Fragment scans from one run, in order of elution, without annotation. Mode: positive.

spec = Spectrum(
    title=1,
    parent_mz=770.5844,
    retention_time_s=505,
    peakList=[(480.3781, 260), (481.3816, 92), (734.6085, 999), (735.6118, 499), (736.6155, 117), (770.5853, 118)]
)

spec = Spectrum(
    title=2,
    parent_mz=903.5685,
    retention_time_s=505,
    peakList=[(460.2238, 102), (492.2461, 122), (493.2484, 88), (519.2366, 98), (520.2468, 521), (521.2503, 200), (548.2742, 124), (575.2642, 283), (576.2698, 92), (591.2599, 371), (592.2624, 187), (593.2714, 129), (606.2830, 446), (607.2868, 190), (622.2812, 108), (623.2861, 217), (661.3051, 235), (662.3080, 122), (886.5636, 155), (887.5693, 89), (901.5840, 191), (903.5673, 999)]
)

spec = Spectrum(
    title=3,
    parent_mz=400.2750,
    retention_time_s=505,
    peakList=[(195.0774, 47), (197.0611, 82), (400.2757, 999)]
)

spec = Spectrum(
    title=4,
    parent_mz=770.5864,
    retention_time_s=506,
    peakList=[(480.3784, 349), (481.3830, 97), (734.6081, 999), (735.6119, 509), (736.6143, 135), (770.5873, 97)]
)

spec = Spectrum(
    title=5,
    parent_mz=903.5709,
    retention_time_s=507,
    peakList=[(460.2217, 165), (492.2463, 110), (515.2422, 175), (519.2367, 128), (520.2448, 551), (521.2459, 173), (563.2623, 132), (575.2643, 282), (591.2589, 474), (592.2654, 161), (593.2734, 154), (606.2816, 557), (607.2858, 267), (623.2871, 316), (624.2928, 138), (661.2993, 321), (662.3090, 160), (869.5605, 100), (886.5618, 255), (887.5611, 106), (901.5939, 246), (903.5696, 999)]
)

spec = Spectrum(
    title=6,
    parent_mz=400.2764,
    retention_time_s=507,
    peakList=[(195.0815, 51), (255.1090, 55), (400.2770, 999)]
)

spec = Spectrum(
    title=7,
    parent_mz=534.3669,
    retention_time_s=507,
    peakList=[(121.0740, 41), (412.3146, 500), (413.3179, 96), (498.3887, 999), (499.3946, 280), (500.3953, 123), (531.3678, 51)]
)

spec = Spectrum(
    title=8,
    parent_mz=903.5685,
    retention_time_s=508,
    peakList=[(492.2488, 113), (519.2333, 170), (520.2429, 405), (521.2478, 125), (548.2715, 78), (575.2645, 301), (576.2668, 111), (591.2602, 402), (592.2658, 169), (593.2736, 96), (606.2830, 516), (607.2857, 169), (623.2869, 234), (624.2839, 81), (635.2883, 87), (661.3001, 264), (662.3049, 127), (869.5563, 86), (886.5648, 149), (887.5648, 83), (901.5886, 174), (903.5669, 999)]
)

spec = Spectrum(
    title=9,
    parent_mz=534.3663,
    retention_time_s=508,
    peakList=[(412.3138, 415), (413.3136, 111), (498.3884, 999), (499.3907, 298), (500.3865, 72), (531.3472, 66), (531.3893, 53)]
)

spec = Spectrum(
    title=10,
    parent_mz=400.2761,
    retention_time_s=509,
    peakList=[(163.0528, 54), (251.0741, 42), (400.2764, 999)]
)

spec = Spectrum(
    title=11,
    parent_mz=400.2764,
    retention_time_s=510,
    peakList=[(123.0183, 42), (400.2750, 999)]
)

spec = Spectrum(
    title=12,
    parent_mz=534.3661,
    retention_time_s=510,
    peakList=[(123.0933, 42), (412.3128, 410), (413.3208, 126), (496.3693, 43), (498.3887, 999), (499.3908, 337), (500.3928, 46), (531.3462, 47)]
)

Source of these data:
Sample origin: Moorena bouillonii
MS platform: impact HD
Latitude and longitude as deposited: 13.44 N, 144.64 E
Extract: dichloromethane-methanol (2:1)
Shrimp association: nonshrimp
Setting: Guam
Material: cyanobacterial biomass
Data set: Moorena bouillonii extracts
MassIVE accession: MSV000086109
